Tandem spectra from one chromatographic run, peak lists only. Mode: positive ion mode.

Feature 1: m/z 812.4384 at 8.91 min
177.1453 100
201.1720 95
377.3139 53
601.5049 52
401.3420 48
105.0658 46
455.4675 44
796.6816 39
183.1585 33
473.4293 32
402.3506 31
178.1481 30
273.2548 29
602.5178 28
129.0975 24
365.2438 24
417.3198 23
795.6804 23
255.2407 23
101.0888 21
473.5055 21
111.0752 21

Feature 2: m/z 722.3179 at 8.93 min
105.0996 100
177.2023 96
685.8710 92
378.4349 28
111.1106 25
267.3213 21
686.8654 21
399.4261 20
123.1214 18
580.6671 17
718.9973 16
689.9818 15
106.1048 14
442.9143 14
521.5483 14
599.6688 14
579.6810 13
337.3175 13
178.2062 12
255.3193 12
718.8092 12
244.2580 12

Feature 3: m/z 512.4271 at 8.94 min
211.2651 100
177.2025 88
193.2433 23
105.0985 21
377.4340 13
175.2226 10
212.2701 10
101.1232 6
213.2710 5
123.1223 4
176.2250 3
469.6798 3
175.1259 3
99.1038 3
129.1360 3
466.6633 3
105.1329 3
209.2548 3
510.7235 3
119.1587 2
243.2520 2
465.6812 2

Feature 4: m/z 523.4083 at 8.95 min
521.5430 100
243.2511 8
177.2015 3
105.0987 2
377.4355 1
520.7923 1
141.1412 1
188.1543 1
99.0465 1
175.1297 1
399.4419 1
318.2299 1
106.1001 1
219.2764 1
284.2837 1
422.6877 1
125.1377 1
520.3136 1
520.6987 1
123.1192 1
125.0783 1
178.2039 1

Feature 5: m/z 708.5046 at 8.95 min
365.3669 100
663.8743 61
439.4805 38
383.3832 37
664.8805 37
366.3692 29
440.4797 29
495.5785 27
673.8074 25
384.3949 21
327.2847 20
201.2388 20
496.5767 17
607.7789 12
691.8301 12
551.6714 11
401.4706 11
367.3821 10
105.0958 10
705.9632 10
601.6927 9
705.9191 9

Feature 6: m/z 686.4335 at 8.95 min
666.8821 100
177.2045 74
384.3837 68
325.3866 66
610.7927 66
665.8721 66
365.3683 64
218.9790 60
119.1595 57
407.0561 53
233.2169 51
235.8218 51
671.3857 51
683.9060 51
133.1671 49
239.2948 49
267.3125 49
651.9138 49
669.4495 49
261.8648 47
313.3211 47
386.3921 47

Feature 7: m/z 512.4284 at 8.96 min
177.2019 100
211.2652 35
377.4322 21
105.0989 17
212.2699 8
193.2445 8
175.2201 4
99.1063 4
101.1209 4
123.1215 3
178.2048 3
233.2572 3
194.2471 2
499.5497 2
175.1224 2
131.1681 2
255.2897 2
274.3439 2
125.1384 2
154.1957 2
197.2392 2
305.3190 2

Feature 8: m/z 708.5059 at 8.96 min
365.3663 100
663.8706 58
439.4824 41
383.3813 25
495.5791 23
327.2818 22
664.8751 22
366.3701 21
607.7697 13
384.3837 11
440.4855 8
665.8806 8
551.6808 7
307.2950 6
437.5212 6
673.7950 6
705.9621 5
441.4836 5
219.2263 4
385.4010 4
93.1236 4
146.1922 4

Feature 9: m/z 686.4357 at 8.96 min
666.8771 100
269.8906 98
665.8898 89
666.9200 84
211.8222 71
617.6853 69
197.2504 64
261.8551 64
331.4016 64
496.5876 56
121.1411 53
243.8230 53
131.1619 51
675.4266 51
684.9068 51
149.1892 49
251.2099 49
270.8717 49
512.7065 49
668.9915 49
679.9108 49
317.3364 47

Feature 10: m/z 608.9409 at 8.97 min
177.2013 100
273.3430 58
401.4697 52
377.4367 48
595.6863 37
105.1000 22
577.6640 19
101.1231 19
473.5708 18
521.5398 16
155.2025 14
201.2373 13
600.8140 12
274.3425 11
211.8106 11
311.3773 11
606.8538 11
106.1062 10
578.6805 10
598.8359 10
327.9638 9
134.1742 8

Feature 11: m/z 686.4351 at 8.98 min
177.2048 100
666.9000 98
402.4825 83
617.6912 79
683.9649 74
610.7745 64
163.2118 62
105.1000 60
213.2428 60
261.8582 60
361.4026 60
505.6697 57
162.2021 55
327.2942 55
385.3855 55
488.6818 55
669.9536 55
677.9304 55
183.2166 52
232.8291 52
287.2993 52
343.3757 52

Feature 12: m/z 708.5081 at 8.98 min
365.3657 100
663.8732 66
439.4807 57
383.3814 38
440.4853 32
664.8813 31
366.3708 31
327.2843 30
495.5758 28
607.7761 15
496.5838 14
665.8780 14
201.2351 12
691.8351 12
317.3753 11
111.1131 10
623.7022 10
251.1993 10
441.4861 9
673.8021 9
250.8572 8
384.3831 8

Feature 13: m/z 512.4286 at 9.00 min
177.2012 100
211.2654 40
105.0993 37
377.4320 30
193.2400 14
274.3392 7
97.1250 6
176.1259 6
123.1193 6
175.1231 6
510.7165 5
315.3654 4
113.1319 4
102.1249 3
119.1617 3
131.1688 3
371.4492 3
401.2626 3
99.1186 3
105.1313 3
111.1134 3
194.2480 3

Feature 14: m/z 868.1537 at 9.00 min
417.4484 100
709.1016 33
377.4345 28
177.2081 27
866.1888 22
413.5094 21
691.0718 21
865.1495 20
865.2404 20
193.2432 18
721.7675 18
173.2215 17
392.4554 17
630.3335 17
834.1567 17
178.2039 17
549.5937 17

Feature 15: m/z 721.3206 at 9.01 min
177.2020 100
105.0989 43
377.4342 21
178.2062 20
378.4364 19
685.8652 15
111.1112 13
267.3221 13
718.8215 13
379.4396 12
179.2102 11
579.6738 11
215.2718 11
129.1351 10
123.1210 9
663.8766 9
380.4413 9
298.9299 8
599.6526 7
150.1648 7
717.8278 7
578.6550 7

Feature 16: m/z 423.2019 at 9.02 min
421.4791 100
149.1204 74
151.1241 53
337.3167 52
338.3133 47
158.2023 40
251.2027 40
420.4537 40
150.1200 36
195.2414 36
252.2134 36
105.1007 34
177.2024 34
224.2577 34
229.2589 34
403.4606 34
145.1887 33
404.4901 31

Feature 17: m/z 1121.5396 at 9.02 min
177.2011 100
745.8040 66
545.5771 50
1119.2913 46
1118.2750 41
377.4332 36
599.6553 32
1000.1297 30
1001.1365 28
401.4736 27
383.4393 26
546.5923 24
746.8146 23
799.8970 23
105.1028 20
378.4341 20
201.2404 19
477.5549 19
255.3195 18
478.5616 18
1017.1254 18
155.2049 17

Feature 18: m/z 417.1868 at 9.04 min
401.4698 100
149.1169 50
402.4716 27
111.1106 9
177.2015 9
201.2376 9
403.4786 7
101.1192 6
150.1204 5
121.1016 5
158.0872 4
396.6742 3
183.2111 3
202.2428 3
400.3028 3
105.0966 3
121.1410 3
112.1134 3
337.2998 3
413.8084 3
178.2033 2

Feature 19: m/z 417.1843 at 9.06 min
401.4713 100
149.1167 49
402.4736 26
105.0966 7
201.2345 6
169.2062 5
129.1359 5
149.1861 5
178.2092 5
111.1136 4
121.1085 4
183.2139 4
177.2019 4
396.6507 4
150.1195 4
163.1737 4
313.3632 4
119.1573 3
121.1454 3
129.1652 3
399.4798 3
403.4724 3

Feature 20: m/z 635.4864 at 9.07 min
633.6653 100
627.3727 66
627.8771 32
633.8737 28
632.9846 21
628.3621 21
630.3437 20
629.8555 19
632.9319 17
201.2379 15
633.8375 15
617.8978 14
228.2695 13

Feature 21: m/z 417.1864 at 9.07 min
401.4698 100
149.1161 27
402.4734 23
201.2349 9
403.4789 7
177.2023 6
101.1231 6
111.1134 5
105.0988 5
179.2051 4
111.0066 4
93.0929 3
247.2855 3
333.6611 3
305.3635 3
379.4376 3
415.5096 3
129.1359 3
178.2119 3
341.3079 3
396.6750 3
401.3584 3

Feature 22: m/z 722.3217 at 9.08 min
177.2022 100
105.0990 86
123.1204 22
345.3514 19
599.6569 16
379.4426 16
111.1140 16
178.2042 16
399.4349 16
183.2175 15
718.8054 13
268.3312 13
267.3320 11
285.0622 11
114.1273 11
129.1630 10
217.2511 10
377.4400 10
267.0200 10
685.8741 10
703.1249 9
719.9661 9

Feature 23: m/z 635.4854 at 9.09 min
627.3732 100
633.6672 50
627.8758 47
628.3717 38
629.8503 33
630.3586 20
298.9250 14
269.8900 14
633.8425 13
327.9653 12
632.9796 11
240.8519 11
633.9819 11
357.0002 10

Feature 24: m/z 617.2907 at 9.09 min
601.7009 100
377.4326 80
599.8280 59
129.1353 53
177.2014 52
201.2384 50
105.0977 46
111.1143 43
123.1180 27
602.6999 25
101.1200 24
600.8336 19
137.1823 16
403.4687 15
125.1310 14
105.1150 14
601.8409 14
183.2143 13
401.4755 13
105.1374 12
295.3681 12
378.4387 12

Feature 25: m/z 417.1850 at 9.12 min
401.4690 100
402.4724 34
149.1161 28
177.2016 11
201.2373 11
101.1244 8
111.1117 7
403.4788 6
255.3168 5
402.9213 4
179.2087 4
105.0945 4
274.3456 4
369.7796 4
112.1198 4
149.1453 4
147.1748 3
314.2191 3
387.4439 3
178.2048 3
414.4617 3
150.1209 3

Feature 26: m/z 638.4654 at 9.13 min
636.3912 100
635.8878 83
636.8917 43
627.8697 20
627.3700 20
630.3524 10
629.8452 7
298.9316 6
635.4196 6
628.8823 5
269.8890 5
628.3729 4
240.8503 4
356.9994 4

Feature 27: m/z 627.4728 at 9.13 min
624.6996 100
269.8951 25
625.7018 25
415.0867 23
608.9437 21
129.1313 17
327.9717 17
624.8365 16
386.0486 16
240.8521 15
561.7541 15
298.9257 14
261.2690 11
572.8954 11
625.9406 11
272.8759 10
270.9017 10
625.8690 10
609.9476 10
336.9748 9
618.5235 9
620.2045 9

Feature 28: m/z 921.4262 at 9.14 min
177.2011 100
105.0992 64
678.4073 64
790.4958 54
545.5811 48
799.8958 33
918.0481 28
599.6584 27
322.1310 26
566.3253 25
377.4300 24
546.2982 22
178.2046 17
919.0520 17
378.4336 17
123.1218 17
679.4082 16
546.5777 16
454.2413 15
251.0693 14
248.0875 13
423.4686 13

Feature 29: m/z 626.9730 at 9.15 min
624.7040 100
623.7029 67
625.1733 16
327.9617 15
167.2047 12
111.1134 12
240.8551 11
269.8933 11
337.3183 10
624.8358 9
177.1965 8
608.9423 8
330.9456 8
129.1359 8
357.0082 8
614.8641 8
105.0987 7
539.7539 7
101.1225 7

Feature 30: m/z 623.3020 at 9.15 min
621.7137 100
417.4445 30
586.9090 28
205.2115 27
191.2248 26
551.5911 26
608.8864 26
163.1814 25
240.8497 25
603.7166 25
103.1202 24
167.2081 24
349.4091 24
261.8634 23
323.1161 23
603.8430 23
183.2193 22
239.3009 22
357.0003 21
587.7429 21
589.8499 21
175.2218 20

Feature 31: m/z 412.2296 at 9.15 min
177.2021 100
105.0992 23
178.2068 22
273.3419 14
201.2376 14
377.4335 11
273.2006 5
123.1209 5
195.2240 4
395.4523 4
252.2056 4
251.2012 4
129.1337 3
147.1581 3
111.1169 3
176.9160 3
221.0617 3
270.2306 3
274.2095 3
379.4414 3
225.2656 3
93.1255 2

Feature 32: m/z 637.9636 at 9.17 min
636.3925 100
635.8840 75
627.3748 26
627.8737 13
298.9244 10
629.8503 8
240.8464 8
473.5798 8
635.6886 8
417.4493 7
635.3901 7
569.2837 7
628.3885 6
272.8624 6

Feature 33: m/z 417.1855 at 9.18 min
401.4711 100
402.4727 28
105.0985 13
149.1151 11
177.2004 7
201.2383 6
121.1038 4
111.1144 4
129.1342 4
403.4745 3
399.4755 3
335.1336 3
400.4341 2
183.2159 2
354.1572 2
101.1224 2
102.1248 2
167.1403 2
178.1613 2
197.2530 2
208.2193 2
236.2524 2

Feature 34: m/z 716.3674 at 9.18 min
177.2015 100
377.4331 44
105.0981 29
577.6639 15
378.4391 15
178.2060 14
713.8220 13
123.1207 9
505.5597 8
111.1125 8
714.8257 8
700.7802 4
578.6734 4
699.7750 4
523.5776 4
261.2774 3
379.4454 3
106.1013 3
506.5671 2
129.1366 2
680.0385 2
201.2370 2

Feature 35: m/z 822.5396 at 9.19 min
819.9222 100
365.3638 73
818.9210 68
495.6064 37
820.9307 32
366.3721 25
617.6838 23
111.1133 22
130.1389 21
695.8369 20
697.8409 20
177.2030 20
599.6637 19
105.1013 18
600.6561 18
255.3181 16
443.4832 15
802.9532 14
277.3249 13
112.1176 12
345.3412 12
159.2069 11

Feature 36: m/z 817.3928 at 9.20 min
365.3640 100
177.2015 83
105.0980 51
545.5774 40
129.1359 38
577.6534 34
201.2385 31
495.5711 29
111.1144 29
441.4849 27
273.3413 27
402.4718 24
366.3661 24
815.1041 22
202.2385 21
337.3277 21
241.2584 19
578.6799 19
178.2023 19
496.5631 19
695.8157 19
423.4691 18

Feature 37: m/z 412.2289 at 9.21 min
177.2021 100
105.0984 28
273.3418 20
178.2068 20
201.2373 14
377.4330 7
106.1010 5
395.4561 5
179.2081 4
123.1221 4
195.2203 3
217.2576 3
252.2105 3
101.1264 2
147.1700 2
379.4349 2
395.4081 2
149.1939 2
305.3290 2
349.4237 2
202.2409 2
273.1965 2

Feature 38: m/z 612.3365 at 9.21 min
177.2008 100
273.3406 55
377.4328 54
401.4690 50
105.0985 41
595.6857 33
473.5752 30
577.6650 26
402.4753 20
378.4336 14
111.1140 13
102.1269 12
505.5711 11
129.1342 11
178.2073 10
201.2396 10
579.6782 10
101.1231 9
596.6868 9
578.6694 8
255.3150 7
506.5611 7

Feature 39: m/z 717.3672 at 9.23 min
177.2020 100
377.4334 66
105.0986 40
577.6660 23
178.2051 16
378.4360 14
505.5559 9
123.1197 8
578.6675 7
111.1123 7
714.8253 6
599.6613 5
700.7794 4
713.8265 4
714.9940 3
183.2130 3
395.4525 3
201.2400 3
379.4364 3
579.6766 3
261.2734 3
93.1254 2

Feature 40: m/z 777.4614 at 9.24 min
417.4571 100
445.4035 78
418.4599 76
775.0765 76
337.3129 72
399.4288 72
774.0322 68
105.0987 60
377.4371 54
185.0976 52
199.1513 52
498.4637 52
537.7084 50
562.2302 50
127.1210 48
150.1574 48
148.0907 46
263.3309 46
439.5384 46
177.2022 44
178.2117 44
775.0224 44

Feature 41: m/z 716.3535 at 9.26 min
177.2016 100
377.4323 63
105.0983 23
713.8223 19
378.4374 16
577.6651 16
178.2058 13
714.8246 9
111.1120 4
505.5621 4
506.5645 4
578.6692 4
123.1213 3
699.7778 3
523.5865 3
106.1005 3
379.4423 3
183.2173 2
179.2101 2
201.2386 2
700.7811 2
137.1804 2

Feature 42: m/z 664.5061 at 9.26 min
656.4084 100
661.9588 98
662.9414 98
377.4382 96
657.4097 88
661.9105 82
363.4434 65
656.9134 63
365.3723 61
661.8758 55
105.0987 51
151.1437 51
138.1821 47
259.2516 47
551.6675 47
657.2738 47
346.4192 45

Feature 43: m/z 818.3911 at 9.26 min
177.2012 100
365.3650 84
105.0982 59
599.6608 53
441.4873 47
366.3774 40
545.5846 39
183.2136 38
273.3409 35
201.2363 33
695.7960 28
495.5679 27
496.5799 26
801.9434 23
814.9677 23
600.6808 22
255.3215 22
815.5809 22
111.1135 21
367.3789 20
101.1229 20
423.4618 19

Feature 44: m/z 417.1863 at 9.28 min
401.4692 100
402.4720 28
149.1162 10
201.2374 7
177.2036 7
111.1128 6
415.4933 6
273.3407 4
195.2416 3
329.3619 3
311.3456 3
324.0103 3
403.4758 3
411.6551 3
179.2088 3
121.1055 3
219.1379 3
250.0546 3
396.6625 3
384.0653 2
346.3599 2
178.2068 2

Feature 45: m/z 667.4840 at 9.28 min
664.9288 100
665.4327 98
665.9289 93
656.4097 27
656.9154 20
658.8851 14
659.4136 10
417.4445 9
665.5265 9
657.4234 9
366.3648 8
660.4000 7

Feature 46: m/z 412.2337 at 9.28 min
177.2022 100
273.3410 21
105.0989 12
201.2378 11
178.2050 11
377.4323 11
129.1347 6
111.1136 6
106.1021 5
395.4581 4
123.1190 4
273.1978 3
378.4407 3
195.2245 3
101.1227 2
179.2007 2
183.2101 2
202.2430 2
203.2418 2
227.2489 2
252.2209 2
111.1511 2

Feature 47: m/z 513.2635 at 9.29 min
177.2023 100
105.0990 21
377.4339 21
178.2057 10
123.1206 5
499.5453 2
111.1148 2
378.4313 2
378.4656 2
106.1021 1
101.1214 1
284.3573 1

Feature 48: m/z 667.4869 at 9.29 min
665.4315 100
664.9326 94
665.9343 54
656.9163 19
656.4116 19
659.3925 7
298.9288 5
657.9238 5
663.9723 5
664.4129 4
657.4196 4
665.8595 4
269.8908 4
386.0381 4
658.8999 4

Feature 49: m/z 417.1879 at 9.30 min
401.4689 100
402.4731 27
201.2386 9
101.1220 7
177.2011 7
111.1112 7
178.2055 4
403.4774 4
105.0995 3
255.3204 3
106.1001 3
167.1429 3
149.1513 2
179.2052 2
102.1270 2
129.1359 2
177.2283 2
215.2573 2
374.9300 2
103.1263 2
202.2451 2
329.3809 2

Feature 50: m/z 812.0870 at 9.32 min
810.1247 100
401.4694 63
177.2014 54
273.3396 49
809.1934 40
201.2381 40
377.4333 37
417.4529 36
810.2068 30
378.4334 24
473.5679 23
577.6700 19
601.7045 14
795.9255 14
111.1158 13
578.6592 13
133.1716 10
418.4567 10
402.4707 9
602.7037 9
255.3185 8
777.9035 8

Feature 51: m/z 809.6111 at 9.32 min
177.2016 100
377.4349 94
401.4696 81
201.2386 44
273.3423 42
473.5752 39
577.6632 36
417.4558 34
601.7017 30
183.2131 22
111.1150 20
722.7833 19
129.1291 19
178.2065 18
365.3726 18
806.8152 18
202.2401 17
505.5566 17
578.6696 17
255.3172 17
777.8886 17
602.7064 16

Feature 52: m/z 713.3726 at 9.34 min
177.2023 100
377.4329 75
105.0988 20
178.2057 14
577.6641 14
505.5639 13
378.4363 8
699.7852 8
578.6696 6
111.1132 5
123.1193 4
711.0170 4
700.7816 2
442.4893 2
183.2125 2
495.5678 2
677.8505 2
523.5927 2
261.2663 2
710.8906 2
106.1030 2
675.8221 2

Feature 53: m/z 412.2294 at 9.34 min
177.2019 100
105.0995 22
201.2398 19
273.3407 15
178.2058 15
377.4309 12
273.2035 4
195.2235 4
395.4489 4
274.3417 3
123.1201 3
202.2407 3
111.1133 3
378.4303 3
130.1344 2
178.0419 2
155.1825 2
183.2148 2
307.3683 2
395.3049 2
179.2061 2
252.2066 2

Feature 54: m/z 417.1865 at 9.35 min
401.4705 100
402.4751 28
149.1165 10
177.1986 10
201.2395 7
111.1129 6
415.4472 5
105.1001 5
403.4812 4
183.2153 4
101.1220 3
414.4542 2
273.3409 2
329.3734 2
129.1343 2
107.1042 2
179.2035 2
202.2454 2
229.2650 2
255.3150 2
257.2986 2
178.2065 2

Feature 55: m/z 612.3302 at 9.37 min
177.2015 100
401.4684 66
273.3432 65
377.4348 47
577.6658 33
105.0983 26
402.4709 23
473.5707 22
111.1123 22
596.6906 17
178.2051 16
378.4342 14
123.1199 12
101.1213 11
595.6901 11
129.1339 10
578.6643 10
201.2374 10
395.4510 9
274.3440 9
379.4453 6
405.4900 6

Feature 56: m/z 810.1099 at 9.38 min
401.4717 100
177.2003 89
377.4327 79
417.4508 47
201.2370 42
601.7036 42
273.3401 41
473.5696 38
577.6649 27
795.9174 23
796.9122 19
129.1327 18
602.7059 17
722.7874 16
578.6705 15
418.4619 14
274.3454 13
183.2111 13
378.4316 13
402.4716 13
673.7973 12
178.2066 12

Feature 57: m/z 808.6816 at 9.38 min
177.2015 100
777.8941 87
721.7858 85
273.3400 81
183.2129 76
601.6985 72
269.8880 65
577.6638 58
201.2382 52
377.4330 48
111.1125 46
402.4656 45
105.0990 44
401.4681 40
795.9188 39
807.1775 33
129.1349 32
327.9709 32
274.3439 32
677.4279 32
255.3130 30
417.4503 30

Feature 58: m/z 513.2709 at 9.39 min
177.2024 100
377.4327 14
105.0990 13
123.1201 3
178.2053 3
378.4376 2
499.5537 2
106.1037 1

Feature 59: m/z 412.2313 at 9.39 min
177.2019 100
105.0991 23
201.2377 20
273.3404 18
377.4320 18
178.2046 9
101.1225 8
195.2230 7
378.4333 6
395.4600 6
274.1956 5
124.1274 5
123.1237 5
106.1026 4
273.1989 4
305.3266 4
130.1381 3
163.2143 3
179.2061 3
107.1103 3
129.1381 3
274.3417 3

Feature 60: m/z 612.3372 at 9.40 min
177.2018 100
377.4338 59
273.3401 49
401.4671 39
105.0994 38
577.6641 28
473.5742 26
595.6887 26
111.1128 22
201.2394 21
178.2038 19
578.6686 18
129.1360 16
596.6965 15
378.4388 11
402.4767 10
101.1231 9
474.5798 9
123.1610 9
183.2145 9
395.4522 7
597.6914 6

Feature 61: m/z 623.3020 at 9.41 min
621.7101 100
155.2024 27
243.8415 21
537.5241 20
178.2091 19
619.6962 18
588.9098 17
620.6970 16
212.8190 15
251.2983 15
123.1124 15
359.3600 14
177.1978 13
183.2161 13
197.2391 13
259.3091 13
371.3340 13
221.2479 12

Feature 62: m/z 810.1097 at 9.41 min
401.4709 100
177.2015 80
377.4324 61
417.4496 60
201.2381 44
273.3400 39
577.6636 36
601.6990 31
473.5744 29
378.4371 28
795.9219 25
402.4697 25
178.2027 24
602.6849 18
722.7742 16
797.8978 14
538.7652 14
808.1929 14
505.5533 13
179.2034 13
802.1077 12

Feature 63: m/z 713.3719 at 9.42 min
177.2017 100
377.4329 57
105.0990 25
378.4360 16
577.6622 14
178.2046 12
505.5602 9
111.1112 8
123.1190 7
699.7708 7
578.6666 7
495.5730 5
261.2728 3
273.3425 3
641.7085 3
710.5286 3
137.1776 3
473.5706 3
365.3589 3
106.1033 3
112.1188 2
101.1265 2

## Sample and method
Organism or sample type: Homo sapiens
MS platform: maXis
This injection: material: skin swab
Project: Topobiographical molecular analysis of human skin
